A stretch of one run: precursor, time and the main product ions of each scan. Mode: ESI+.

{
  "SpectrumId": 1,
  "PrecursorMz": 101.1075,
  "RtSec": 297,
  "peakList": [[101.1114,100],[59.0627,22],[84.0893,19],[56.0603,12],[55.0562,5],[83.0909,2],[74.0967,1]]
}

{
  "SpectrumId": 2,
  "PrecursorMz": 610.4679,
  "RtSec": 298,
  "peakList": [[431.3882,100],[610.4613,52],[165.0898,28],[593.4443,8],[355.0681,4],[430.0190,2],[429.3782,2],[413.2453,2],[593.4663,2],[180.0910,2],[97.1036,2],[550.3423,1],[184.0832,1],[137.0916,1]]
}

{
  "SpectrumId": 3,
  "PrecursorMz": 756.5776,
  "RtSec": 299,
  "peakList": [[184.0715,100],[738.4991,72],[597.4938,35],[545.5062,34],[738.5432,28],[698.5144,28],[697.4755,25],[696.4516,23],[698.5417,22],[313.2822,18],[366.3799,16],[597.4664,12],[365.1245,11],[573.4655,9]]
}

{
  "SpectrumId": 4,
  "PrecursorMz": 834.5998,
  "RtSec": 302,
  "peakList": [[834.5894,100],[816.5858,48],[492.4771,24],[775.5029,6],[184.0732,6],[510.4881,4],[236.2380,4],[651.5018,4],[264.2695,4],[474.4666,3],[654.5308,2],[774.5176,2],[776.4998,1],[776.5784,1]]
}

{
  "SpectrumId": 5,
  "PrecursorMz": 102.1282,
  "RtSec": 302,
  "peakList": [[102.1295,100],[60.0475,42],[60.0844,35],[58.0691,1],[74.0966,1],[59.0764,1],[57.0724,1],[61.0649,1],[59.9012,1]]
}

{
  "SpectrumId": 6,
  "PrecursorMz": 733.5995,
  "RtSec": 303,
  "peakList": [[675.5413,100],[184.0731,32],[414.2954,2],[698.5807,2],[715.5425,1]]
}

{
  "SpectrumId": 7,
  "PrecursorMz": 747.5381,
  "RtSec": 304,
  "peakList": [[747.5350,100],[688.4635,14],[564.4780,13],[715.5057,4],[184.0744,3],[729.4943,1],[698.5213,1],[697.4996,1],[675.5225,1],[697.5398,1],[185.0762,1],[564.4289,1],[146.9783,1],[86.0949,1]]
}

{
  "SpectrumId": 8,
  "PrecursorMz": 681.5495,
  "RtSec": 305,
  "peakList": [[681.5491,100],[622.4771,36],[498.4844,17],[468.4773,3],[474.4640,1],[492.4709,1],[679.3734,1],[664.4568,1]]
}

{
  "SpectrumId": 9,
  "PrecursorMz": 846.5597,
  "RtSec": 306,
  "peakList": [[846.5558,100],[787.4846,23],[663.4971,13],[184.0733,3],[786.4694,2],[788.5640,1],[788.6036,1],[786.5052,1],[828.5878,1],[788.4884,1],[697.5268,1]]
}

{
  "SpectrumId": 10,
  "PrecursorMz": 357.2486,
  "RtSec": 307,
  "peakList": [[357.2482,100],[348.2382,45],[162.9427,24],[236.2366,20],[228.1250,13],[118.9219,8],[86.0940,7],[284.2572,5],[104.1098,4],[184.0732,4],[89.0605,4],[136.9306,2],[264.2616,2]]
}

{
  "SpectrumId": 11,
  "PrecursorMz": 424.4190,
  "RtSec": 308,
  "peakList": [[239.1487,100],[407.3396,49],[89.0599,18],[325.3364,17],[357.2589,16],[59.0618,15],[407.1996,10],[325.2753,9],[133.0910,9],[407.3250,7],[133.0805,7],[366.2207,7],[191.1774,7],[239.1867,6]]
}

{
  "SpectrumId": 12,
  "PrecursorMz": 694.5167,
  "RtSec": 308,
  "peakList": [[694.5142,100],[474.4654,13],[492.4773,12],[664.9804,10],[579.5311,8],[654.4159,5],[665.4766,5],[475.4699,3],[280.2606,3],[448.7781,3],[624.4216,2],[493.4800,2],[635.4286,1],[184.0737,1]]
}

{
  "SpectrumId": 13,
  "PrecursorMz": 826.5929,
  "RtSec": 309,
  "peakList": [[808.5808,100],[826.5890,71],[184.0733,19],[767.5137,2],[808.6705,1]]
}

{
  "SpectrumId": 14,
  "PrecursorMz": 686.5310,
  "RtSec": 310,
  "peakList": [[675.5435,100],[686.5294,69],[638.4519,52],[184.0730,46],[514.4628,32],[676.5455,21],[492.4885,5],[639.4623,5],[474.4767,3],[440.7812,3],[280.2660,3],[668.5323,3],[639.4371,3],[545.4745,2]]
}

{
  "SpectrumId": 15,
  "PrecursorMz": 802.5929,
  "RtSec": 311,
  "peakList": [[784.5847,100],[802.5942,51],[184.0734,21]]
}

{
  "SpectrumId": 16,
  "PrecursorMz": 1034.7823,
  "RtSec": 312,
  "peakList": [[697.5235,100],[1034.7931,38],[638.4476,16],[698.5339,13],[514.4595,7],[639.4551,3],[1031.9852,1],[699.5225,1],[517.4760,1]]
}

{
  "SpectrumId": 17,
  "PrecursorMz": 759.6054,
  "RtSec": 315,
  "peakList": [[701.5599,100],[184.0734,37],[185.0766,1],[683.5493,1]]
}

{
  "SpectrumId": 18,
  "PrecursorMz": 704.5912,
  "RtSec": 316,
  "peakList": [[184.0733,100],[185.0761,47],[186.0779,34],[686.5535,5],[187.0804,5],[125.0006,4],[701.5480,3]]
}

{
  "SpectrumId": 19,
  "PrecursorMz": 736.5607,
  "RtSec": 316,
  "peakList": [[678.5071,100],[184.0734,24],[595.4736,7],[723.5367,3],[678.5919,2],[719.4946,1],[677.4590,1],[676.4927,1],[282.2756,1],[283.2874,1]]
}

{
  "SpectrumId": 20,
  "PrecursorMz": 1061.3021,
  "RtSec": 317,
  "peakList": [[723.5391,100],[1061.3030,63],[724.5475,54],[697.5186,40],[698.5300,30],[664.4791,14],[664.4620,8],[638.4532,8],[514.4686,7],[541.4766,6],[724.5171,6],[697.5660,5],[639.4492,4],[540.4568,4]]
}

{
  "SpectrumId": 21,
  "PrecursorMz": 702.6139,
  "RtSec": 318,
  "peakList": [[184.0732,100],[185.0758,41],[684.5518,12],[125.0001,7],[700.3184,6],[86.0981,3],[166.0629,1],[625.4774,1],[501.4858,1]]
}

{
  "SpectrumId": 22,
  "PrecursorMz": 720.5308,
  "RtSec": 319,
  "peakList": [[720.5309,100],[500.4817,11],[518.4921,10],[690.9935,6],[184.0731,5],[680.4289,3],[691.4953,3],[461.7898,2],[280.2662,2],[519.4950,2],[501.4836,1],[262.2515,1],[346.0110,1],[681.4267,1]]
}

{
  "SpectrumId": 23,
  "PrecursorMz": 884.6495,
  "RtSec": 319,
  "peakList": [[808.5792,100],[826.5948,72],[884.6442,44],[699.5396,19],[184.0743,12],[724.5400,5],[822.5088,3],[824.5518,2],[701.5690,2],[799.5275,2],[723.5480,2],[825.5444,2],[824.5051,2],[780.5327,2]]
}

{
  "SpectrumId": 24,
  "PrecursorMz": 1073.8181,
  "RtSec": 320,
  "peakList": [[723.5392,100],[1073.8096,43],[664.4635,16],[724.5428,16],[540.4728,7],[665.4716,2]]
}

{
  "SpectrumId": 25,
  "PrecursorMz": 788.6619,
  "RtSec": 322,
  "peakList": [[701.5568,100],[184.0728,36],[730.5288,4],[770.6088,3],[599.4927,2],[599.5173,2],[729.4379,1],[185.0790,1],[729.4581,1],[771.5289,1],[723.5400,1],[753.5102,1]]
}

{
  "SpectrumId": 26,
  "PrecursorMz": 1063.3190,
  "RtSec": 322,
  "peakList": [[1063.3185,100],[701.5598,51],[723.5403,49],[724.5414,31],[702.5632,30],[184.0731,10],[725.5462,8],[665.4653,7],[664.4507,7],[664.4809,5],[700.5399,4],[540.4648,4],[541.4713,4],[726.5518,3]]
}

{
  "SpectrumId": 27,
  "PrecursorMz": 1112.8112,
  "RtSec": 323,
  "peakList": [[723.5439,100],[1112.8077,99],[724.5394,27],[664.4678,19],[1082.2983,10],[800.5260,9],[1081.8094,7],[802.5145,7],[1081.7816,6],[725.5281,6],[701.5586,6],[702.5684,3],[725.5774,3],[540.4648,3]]
}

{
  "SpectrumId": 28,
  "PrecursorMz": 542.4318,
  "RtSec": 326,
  "peakList": [[542.4299,100],[114.0661,31],[507.3386,18],[225.0045,7],[235.0267,3],[222.9954,3],[429.3638,2],[253.0442,2],[165.0907,2],[196.9751,2],[483.2459,2],[525.3436,2],[525.4324,1],[477.2984,1]]
}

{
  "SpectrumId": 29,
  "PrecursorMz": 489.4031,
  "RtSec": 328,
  "peakList": [[489.4071,100],[429.3710,18],[472.3406,15],[431.3590,11],[59.0623,8],[165.0909,6],[317.0967,6],[177.0917,5],[390.2905,5],[149.0989,4],[416.3557,4],[359.2126,3],[160.9955,3],[429.3927,2]]
}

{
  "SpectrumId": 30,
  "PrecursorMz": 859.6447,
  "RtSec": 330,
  "peakList": [[413.2658,100],[469.3643,20],[801.5746,19],[799.4944,11],[469.3270,9],[184.0724,8],[772.5430,7],[772.5714,6],[799.5262,5],[411.9502,4],[519.5002,4],[799.5466,3],[800.5132,3],[283.0138,3]]
}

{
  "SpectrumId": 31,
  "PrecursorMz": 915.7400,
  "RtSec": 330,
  "peakList": [[469.3651,100],[828.5632,33],[915.7504,32],[828.6176,26],[517.4771,23],[828.5295,23],[184.0709,22],[857.6160,17],[469.3136,15],[827.5674,14],[810.6129,11],[711.5499,11],[810.5864,10],[897.5956,9]]
}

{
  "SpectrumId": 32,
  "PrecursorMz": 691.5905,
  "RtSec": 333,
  "peakList": [[184.0732,100],[185.0758,35],[186.0775,15],[673.5572,4],[124.9990,3],[689.3495,2]]
}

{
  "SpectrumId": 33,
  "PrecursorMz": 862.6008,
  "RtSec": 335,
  "peakList": [[804.5522,100],[184.0734,12],[520.5052,11],[844.6098,11],[538.5240,4],[264.2693,2],[775.5775,1],[777.5212,1],[502.4803,1]]
}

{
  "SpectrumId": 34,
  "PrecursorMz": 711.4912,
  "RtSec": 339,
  "peakList": [[652.4668,100],[528.4742,67],[59.0635,4],[520.4958,3],[506.5123,2],[570.4609,2],[519.4817,2],[488.4917,2]]
}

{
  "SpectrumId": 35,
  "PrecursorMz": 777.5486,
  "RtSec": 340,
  "peakList": [[718.4474,100],[594.4557,95],[184.0730,55],[752.5174,27],[593.4520,18],[572.4729,13],[717.4493,11],[753.5263,10],[719.5505,10],[146.9814,8],[693.4498,5],[731.5626,5],[775.0850,5],[775.0227,4]]
}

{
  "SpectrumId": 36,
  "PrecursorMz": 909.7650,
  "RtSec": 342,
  "peakList": [[519.4893,100],[283.0197,10],[446.4034,5],[184.0705,4],[649.5096,4],[627.5378,3],[628.5281,3],[780.5662,3],[630.5430,2],[649.5297,2],[724.5249,2],[632.5545,2],[892.5979,1],[851.6093,1]]
}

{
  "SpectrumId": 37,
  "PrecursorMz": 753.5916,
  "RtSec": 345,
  "peakList": [[753.5837,100],[184.0732,32],[694.4465,11],[570.4532,8],[726.5613,3],[725.5610,3],[548.4792,2],[703.5731,2],[146.9810,1],[735.5873,1],[569.4625,1],[751.2039,1],[185.0746,1],[704.5974,1]]
}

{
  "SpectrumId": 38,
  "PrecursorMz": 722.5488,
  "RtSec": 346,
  "peakList": [[722.5457,100],[184.0735,8],[520.5079,7],[502.4946,6],[693.0070,5],[693.5013,3],[682.4499,2],[520.5472,1],[720.2457,1],[462.7957,1],[682.4276,1],[280.2653,1],[664.5240,1],[264.2681,1]]
}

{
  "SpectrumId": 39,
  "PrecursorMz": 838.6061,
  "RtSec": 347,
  "peakList": [[780.5502,100],[838.6035,23],[184.0731,14],[653.5402,8],[820.6169,3],[652.5424,1]]
}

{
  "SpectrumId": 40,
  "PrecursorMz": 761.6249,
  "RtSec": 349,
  "peakList": [[703.5756,100],[184.0738,30],[701.3314,1],[185.0791,1]]
}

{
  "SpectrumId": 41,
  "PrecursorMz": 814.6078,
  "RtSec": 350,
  "peakList": [[756.5511,100],[184.0740,16],[629.5406,3],[631.4697,2],[796.6125,1],[781.5488,1],[755.4577,1]]
}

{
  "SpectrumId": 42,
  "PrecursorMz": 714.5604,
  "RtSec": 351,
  "peakList": [[573.4860,100],[703.5749,45],[184.0735,20],[666.4790,18],[704.5734,9],[542.4913,8],[667.4800,3],[520.5084,2],[543.4880,2],[502.4922,2]]
}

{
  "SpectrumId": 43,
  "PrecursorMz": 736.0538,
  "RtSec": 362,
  "peakList": [[736.0541,100],[707.0244,6],[184.0749,5],[546.5208,5],[677.5417,5],[520.5071,5],[706.5107,5],[185.0776,4],[708.4543,4],[729.5700,3],[676.5254,3],[346.0184,3],[521.5144,3],[528.5014,3]]
}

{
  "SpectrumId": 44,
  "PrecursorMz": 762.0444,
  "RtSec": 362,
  "peakList": [[762.0397,100],[184.0737,33],[703.5645,24],[621.4880,16],[185.0754,11],[704.5660,11],[704.5982,10],[599.4992,9],[502.3257,7],[703.4611,7],[500.3073,6],[719.4626,5],[503.3287,4],[186.0798,4]]
}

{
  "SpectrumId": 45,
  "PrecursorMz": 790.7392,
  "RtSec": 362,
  "peakList": [[369.3520,100],[732.5541,77],[184.0727,42],[404.3885,33],[649.5187,23],[782.5620,12],[703.5793,8],[707.5457,5],[607.4777,4],[731.4474,3],[752.5734,2],[386.3785,2],[757.5510,2],[780.5624,2]]
}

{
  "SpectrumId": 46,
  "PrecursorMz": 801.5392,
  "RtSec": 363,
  "peakList": [[184.0732,100],[502.3256,41],[661.4224,16],[503.3214,13],[742.5087,9],[623.4926,8],[599.5159,8],[185.0751,7],[502.2833,6],[500.3146,6],[780.5641,6],[478.3243,6],[682.4621,6],[618.5432,5]]
}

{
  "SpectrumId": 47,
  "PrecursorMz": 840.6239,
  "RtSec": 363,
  "peakList": [[782.5658,100],[840.6185,19],[184.0732,12]]
}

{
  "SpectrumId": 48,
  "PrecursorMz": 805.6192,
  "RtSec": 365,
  "peakList": [[184.0734,100],[746.4779,84],[622.4871,74],[782.5650,17],[621.4842,14],[600.5069,9],[745.4719,8],[146.9823,5],[783.5681,5]]
}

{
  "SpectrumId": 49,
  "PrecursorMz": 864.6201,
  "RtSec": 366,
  "peakList": [[806.5671,100],[864.6160,21],[184.0735,11]]
}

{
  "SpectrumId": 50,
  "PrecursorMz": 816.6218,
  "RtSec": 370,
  "peakList": [[758.5662,100],[184.0732,47],[808.5718,39],[807.5705,32],[809.5804,20],[806.5664,19],[810.5834,3],[783.5740,3],[733.5570,3],[782.5618,2],[185.0760,1]]
}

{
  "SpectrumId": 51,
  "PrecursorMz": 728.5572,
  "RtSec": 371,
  "peakList": [[728.5488,100],[184.0729,20],[587.5027,15],[124.9991,1],[710.5803,1],[86.1014,1],[466.3259,1]]
}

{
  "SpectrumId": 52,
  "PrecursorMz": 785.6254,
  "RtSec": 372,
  "peakList": [[184.0735,100],[185.0762,45],[186.0778,33],[783.0704,8],[187.0804,5],[124.9997,4]]
}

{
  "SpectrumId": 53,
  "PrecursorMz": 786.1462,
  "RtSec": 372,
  "peakList": [[184.0730,100],[185.0758,37],[186.0779,32],[187.0798,5],[124.9997,4],[784.0481,3]]
}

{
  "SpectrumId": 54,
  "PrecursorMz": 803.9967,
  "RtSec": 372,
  "peakList": [[782.5651,100],[621.4843,65],[184.0728,53],[745.4754,52],[783.5776,51],[784.5703,44],[758.5529,32],[599.5034,7],[802.0358,5],[146.9802,5],[313.2801,3],[619.5215,3],[745.4300,3],[551.3276,2]]
}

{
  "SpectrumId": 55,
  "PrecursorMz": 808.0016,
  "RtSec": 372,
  "peakList": [[184.0738,100],[185.0765,12],[125.0001,3],[186.0786,2],[86.0989,1],[805.9843,1]]
}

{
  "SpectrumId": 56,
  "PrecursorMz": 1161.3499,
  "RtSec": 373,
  "peakList": [[782.5640,100],[758.5681,53],[783.5687,14],[759.5726,9],[184.0732,8],[781.5489,2],[806.5596,2],[780.5463,2],[804.5531,1],[805.5537,1]]
}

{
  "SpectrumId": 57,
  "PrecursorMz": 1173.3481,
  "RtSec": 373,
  "peakList": [[782.5656,100],[783.5721,19],[806.5662,10],[758.5659,8],[184.0732,7],[804.5458,7],[1173.3333,7],[805.5601,6],[780.5480,4],[759.5695,3],[781.5505,2],[784.5649,2]]
}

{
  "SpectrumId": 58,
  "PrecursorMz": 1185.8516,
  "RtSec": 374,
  "peakList": [[782.5656,100],[783.5737,44],[806.5590,33],[758.5486,16],[184.0733,15],[758.5764,13],[1185.8640,11],[808.5635,11],[832.5979,9],[805.5460,9],[807.5593,8],[759.5734,8],[784.5591,8],[807.5854,6]]
}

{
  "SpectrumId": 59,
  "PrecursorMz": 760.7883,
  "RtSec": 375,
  "peakList": [[184.0724,100],[185.0751,55],[186.0768,30],[758.1481,11],[124.9998,8],[86.0978,3],[497.3428,2],[498.3457,2],[577.5074,1],[166.0620,1]]
}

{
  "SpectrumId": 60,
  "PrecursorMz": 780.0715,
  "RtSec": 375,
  "peakList": [[759.5687,100],[758.5630,72],[184.0725,55],[760.5737,49],[721.4733,30],[597.4864,21],[185.0745,6],[575.5026,5],[761.5635,3],[146.9807,2]]
}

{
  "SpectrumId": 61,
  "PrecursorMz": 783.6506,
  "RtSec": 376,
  "peakList": [[184.0726,100],[185.0753,38],[781.0683,11],[124.9999,8],[86.0976,3],[497.3419,2],[496.3387,2]]
}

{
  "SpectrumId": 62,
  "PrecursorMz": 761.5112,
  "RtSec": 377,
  "peakList": [[184.0738,100],[185.0766,47],[186.0779,36],[759.1426,8],[187.0806,5],[125.0003,3]]
}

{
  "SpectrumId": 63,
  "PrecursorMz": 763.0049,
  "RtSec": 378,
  "peakList": [[184.0728,100],[186.0775,42],[185.0767,39],[187.0816,11],[124.9997,4]]
}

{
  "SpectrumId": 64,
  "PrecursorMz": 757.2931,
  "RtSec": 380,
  "peakList": [[184.0724,100],[185.0758,13],[125.0006,3]]
}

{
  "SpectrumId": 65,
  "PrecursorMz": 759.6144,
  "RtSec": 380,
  "peakList": [[184.0724,100],[185.0742,44],[757.1472,20],[124.9996,13],[184.8569,7],[497.3407,6],[184.9615,6],[86.0977,5],[496.3376,4],[576.5029,3],[166.0621,3],[503.3296,2],[479.3306,2],[502.3274,2]]
}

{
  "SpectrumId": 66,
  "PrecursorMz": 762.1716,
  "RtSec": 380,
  "peakList": [[184.0730,100],[185.0766,42],[186.0774,41],[187.0804,9],[759.5696,5],[760.1456,5]]
}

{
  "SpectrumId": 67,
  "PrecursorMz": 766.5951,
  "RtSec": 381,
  "peakList": [[758.5670,100],[625.5173,66],[184.0732,46],[339.2897,3],[125.0013,1],[764.1221,1]]
}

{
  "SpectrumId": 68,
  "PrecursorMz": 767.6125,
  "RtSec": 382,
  "peakList": [[626.5211,100],[759.5713,73],[758.5674,71],[184.0737,48],[760.5745,10],[625.5165,6],[185.0768,6],[340.2931,2],[339.2910,2],[125.0005,1]]
}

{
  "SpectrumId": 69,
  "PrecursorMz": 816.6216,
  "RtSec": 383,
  "peakList": [[758.5675,100],[184.0740,28],[808.5775,24],[675.5342,3],[631.5623,2],[784.5816,1]]
}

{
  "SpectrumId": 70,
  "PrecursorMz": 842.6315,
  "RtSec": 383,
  "peakList": [[842.6191,100],[784.5809,90],[184.0733,21],[759.5715,20],[758.5723,4]]
}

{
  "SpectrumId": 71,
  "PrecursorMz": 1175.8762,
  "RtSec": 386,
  "peakList": [[784.5753,100],[758.5695,33],[785.5850,32],[808.5753,29],[809.5954,16],[807.5732,11],[759.5753,11],[184.0734,10],[1175.8632,9],[782.5830,8],[806.5699,7],[782.5472,6],[781.5486,6],[786.5791,5]]
}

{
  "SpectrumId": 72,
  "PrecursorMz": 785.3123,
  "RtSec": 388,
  "peakList": [[184.0729,100],[185.0753,36],[783.0819,16],[125.0001,9],[86.0984,4],[184.9613,3],[602.5173,2],[523.3569,2],[166.0627,2]]
}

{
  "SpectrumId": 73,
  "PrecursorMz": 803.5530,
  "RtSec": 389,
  "peakList": [[803.5550,100],[184.0741,8],[528.3451,6],[502.3291,5],[478.3305,5],[784.5831,4],[504.3427,4],[601.5149,3],[785.5867,3],[782.5710,3],[763.4505,3],[675.4409,2],[662.4290,2],[479.3379,1]]
}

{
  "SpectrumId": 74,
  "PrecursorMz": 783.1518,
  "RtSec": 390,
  "peakList": [[184.0732,100],[185.0764,10],[124.9995,3],[781.0636,2]]
}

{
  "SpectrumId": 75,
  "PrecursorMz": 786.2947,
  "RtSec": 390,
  "peakList": [[184.0730,100],[185.0758,47],[186.0774,21],[784.0787,12],[125.0001,6],[86.0977,2]]
}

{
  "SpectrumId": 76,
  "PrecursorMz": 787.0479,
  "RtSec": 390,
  "peakList": [[184.0733,100],[185.0764,31],[186.0777,14],[125.0002,4],[784.0840,3],[784.5811,2],[86.0974,2],[772.5834,2]]
}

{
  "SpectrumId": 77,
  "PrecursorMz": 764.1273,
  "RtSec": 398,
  "peakList": [[184.0738,100],[705.4806,65],[579.5327,54],[185.0763,43],[186.0790,33],[623.4994,27],[581.4831,8],[742.5792,5],[125.0007,5]]
}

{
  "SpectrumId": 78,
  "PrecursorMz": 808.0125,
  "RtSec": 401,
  "peakList": [[184.0739,100],[805.9923,4],[125.0001,3],[185.0763,2],[748.4923,2],[624.5147,1],[466.2673,1]]
}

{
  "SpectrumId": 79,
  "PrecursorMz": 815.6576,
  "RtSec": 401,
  "peakList": [[184.0736,100],[756.5017,35],[757.6189,20],[810.6003,17],[186.0779,11],[185.0790,9],[797.6384,7],[632.5043,6],[813.0026,5],[451.3296,5],[463.3269,4],[187.0784,4],[632.5457,3]]
}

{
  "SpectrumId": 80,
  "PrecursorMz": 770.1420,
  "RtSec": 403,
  "peakList": [[184.0729,100],[761.5851,31],[185.0759,21],[760.5827,21],[762.5891,20],[186.0771,6],[768.1339,4],[124.9990,3],[629.5378,3]]
}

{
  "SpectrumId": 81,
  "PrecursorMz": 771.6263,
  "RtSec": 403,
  "peakList": [[184.0730,100],[760.5818,50],[185.0765,26],[186.0775,15],[761.5856,13],[723.4899,8],[599.5002,5],[769.1392,3]]
}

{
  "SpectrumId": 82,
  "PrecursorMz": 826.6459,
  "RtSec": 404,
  "peakList": [[768.5883,100],[184.0730,36],[627.5566,7],[766.5693,5],[185.0818,3]]
}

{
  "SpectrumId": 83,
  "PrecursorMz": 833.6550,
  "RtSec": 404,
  "peakList": [[833.6471,100],[184.0726,44],[760.5809,23],[650.5181,13],[774.5128,12],[815.6397,4],[830.9570,3],[466.2641,3],[746.6084,3],[773.5045,2],[185.0809,2],[732.5247,2],[628.5279,2],[810.5899,2]]
}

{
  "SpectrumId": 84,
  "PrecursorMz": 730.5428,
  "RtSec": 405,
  "peakList": [[589.5182,100],[184.0724,42],[712.5956,13],[550.5425,7],[265.2730,3],[264.2698,3],[588.5520,2],[568.5645,1],[125.0012,1],[728.2549,1]]
}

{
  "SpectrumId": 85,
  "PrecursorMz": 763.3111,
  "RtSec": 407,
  "peakList": [[184.0730,100],[185.0759,42],[186.0773,30],[761.1541,7],[187.0801,4],[124.9998,3]]
}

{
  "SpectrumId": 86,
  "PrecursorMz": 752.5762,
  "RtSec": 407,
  "peakList": [[611.5371,100],[362.2783,19],[391.2794,13],[363.2815,12],[361.2749,11],[390.2762,8],[392.2831,7],[388.2916,3],[734.5375,2],[389.2975,2],[387.2897,2],[486.2882,2],[610.5236,2],[485.2836,1]]
}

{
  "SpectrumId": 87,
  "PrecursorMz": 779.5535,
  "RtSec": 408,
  "peakList": [[779.5590,100],[504.3421,12],[638.5532,10],[478.3285,9],[760.5810,6],[651.4398,3],[596.5364,3],[184.0720,3],[577.5149,3],[720.5278,3],[505.3486,2],[760.5579,2],[739.4457,2],[739.4717,2]]
}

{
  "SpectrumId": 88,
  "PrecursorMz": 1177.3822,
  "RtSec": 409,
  "peakList": [[760.5853,100],[834.5928,56],[1177.3684,34],[782.5748,18],[761.5972,17],[184.0729,10],[808.5838,10],[784.5756,8],[783.5657,8],[761.5647,8],[835.6092,8],[810.6004,7],[786.5908,7],[786.6177,7]]
}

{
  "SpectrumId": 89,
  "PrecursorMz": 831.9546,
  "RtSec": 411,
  "peakList": [[810.5933,100],[811.6000,73],[184.0737,60],[812.6083,35],[649.5154,17],[773.5127,16],[648.5585,9],[773.4908,8],[744.5950,7],[185.0763,7],[772.5554,5],[649.5457,5],[786.6064,3],[627.5381,3]]
}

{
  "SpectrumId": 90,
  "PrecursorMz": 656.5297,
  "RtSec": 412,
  "peakList": [[621.4844,100],[656.5206,87],[639.5005,67],[337.2747,59],[335.2545,21],[359.2574,20],[267.2101,12],[285.2230,12],[145.1026,9],[361.2747,7],[201.1633,6],[311.2508,6],[185.1335,6],[171.1146,5]]
}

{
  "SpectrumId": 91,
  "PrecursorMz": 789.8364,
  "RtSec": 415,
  "peakList": [[184.0734,100],[185.0763,48],[186.0779,37],[787.0802,7],[187.0797,5],[124.9999,4],[786.5941,3]]
}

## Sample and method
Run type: pooled QC
Project: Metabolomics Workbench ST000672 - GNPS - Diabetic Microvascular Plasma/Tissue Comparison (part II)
